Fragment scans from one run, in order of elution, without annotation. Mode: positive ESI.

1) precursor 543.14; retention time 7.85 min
very strong at m/z 156.0693 / 426.1396 / 451.9757 / 523.4061 / 524.2456 / 525.2153 / 526.2006.
strong at m/z 295.0261 / 365.1299 / 376.1676 / 409.2232 / 452.9391 / 493.4005 / 511.2144.

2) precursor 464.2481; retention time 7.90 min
very strong at m/z 432.2276 / 446.2357.
strong at m/z 223.2442 / 235.1292 / 256.1135 / 260.1264 / 261.1877 / 262.1272 / 313.1802 / 404.2009 / 433.2347 / 444.1718 / 445.1377 / 447.2279.

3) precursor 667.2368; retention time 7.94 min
very strong at m/z 486.8002.
strong at m/z 324.9648.
medium at m/z 485.9527 / 487.9333 / 504.7882 / 507.2628 / 588.2213 / 623.2139 / 634.2778 / 635.3551 / 648.1298 / 649.2172 / 650.2166 / 651.2316.

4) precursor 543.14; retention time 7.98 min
very strong at m/z 156.0774 / 409.2036 / 426.2244 / 451.9087 / 452.8025 / 523.2680 / 524.1781 / 525.1727 / 526.2198.
strong at m/z 295.0886 / 376.1018 / 427.1544 / 511.2435 / 532.8584.

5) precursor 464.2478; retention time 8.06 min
very strong at m/z 260.0856 / 432.2331 / 446.3141.
strong at m/z 223.1292 / 235.1290 / 247.1840 / 261.2184 / 262.1528 / 313.2560 / 404.2760 / 433.2182 / 444.3695 / 445.3756 / 447.3112.

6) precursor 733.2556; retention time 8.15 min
very strong at m/z 509.1335.
strong at m/z 491.1678 / 510.1427 / 715.2808.
medium at m/z 492.1967 / 511.1775 / 621.2418 / 623.2279 / 714.4150 / 716.3059 / 717.2605.

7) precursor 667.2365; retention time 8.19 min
very strong at m/z 486.8490.
strong at m/z 324.9624 / 486.1930.
medium at m/z 487.8425 / 504.7430 / 507.1490 / 579.2806 / 588.3420 / 634.2579 / 635.3226 / 648.4603 / 649.3295 / 650.3442 / 651.4347.

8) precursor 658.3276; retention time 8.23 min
very strong at m/z 624.3027.
strong at m/z 625.3130.
medium at m/z 626.2975 / 636.2367 / 637.2465 / 638.2954 / 639.2450.

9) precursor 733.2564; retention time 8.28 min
very strong at m/z 509.1630.
strong at m/z 491.1631 / 510.2007 / 715.2598.
medium at m/z 621.2544 / 623.2203 / 716.2272 / 717.2037.

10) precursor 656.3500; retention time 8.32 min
very strong at m/z 624.3243.
strong at m/z 625.3184 / 626.2791.
medium at m/z 636.1470 / 637.2267 / 639.2629.

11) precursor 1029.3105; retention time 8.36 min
very strong at m/z 969.2467.
strong at m/z 705.1857 / 867.2369 / 970.2399 / 981.2765.
medium at m/z 687.1533 / 849.2096 / 868.2405 / 971.2661 / 980.5286 / 982.2299 / 1011.2606.

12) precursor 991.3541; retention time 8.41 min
very strong at m/z 648.9009 / 810.9572.
strong at m/z 486.8652 / 649.8716 / 810.3348 / 811.8978 / 828.9351.
medium at m/z 324.9813 / 486.1371 / 487.8651 / 648.2287 / 666.8013 / 667.8452 / 829.9973.

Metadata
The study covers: Streptomyces cattleya RLe1, Streptomyces mobaraensis RLe3, Streptomyces albospinus RLe7, Kitsatospora nipponensis RLe10
Acquired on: Thermo Finnigan LTQ-FT-ICR
Study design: Endophytic actinobacteria from Lychnophora ericoides were grown alone and in pairwise co-culture with the fungus Coniochaeta sp. FLe4 or other strains on solid ISP-2. Metabolic profiles were compared by molecular networking to find metabolites induced by microbial interaction.
Extract: acetonitrile:methanol 1:1
Medium: ISP-2 agar
Treatment: monoculture (no partner)
Project: Lychnophora Endophytes Coculture 01
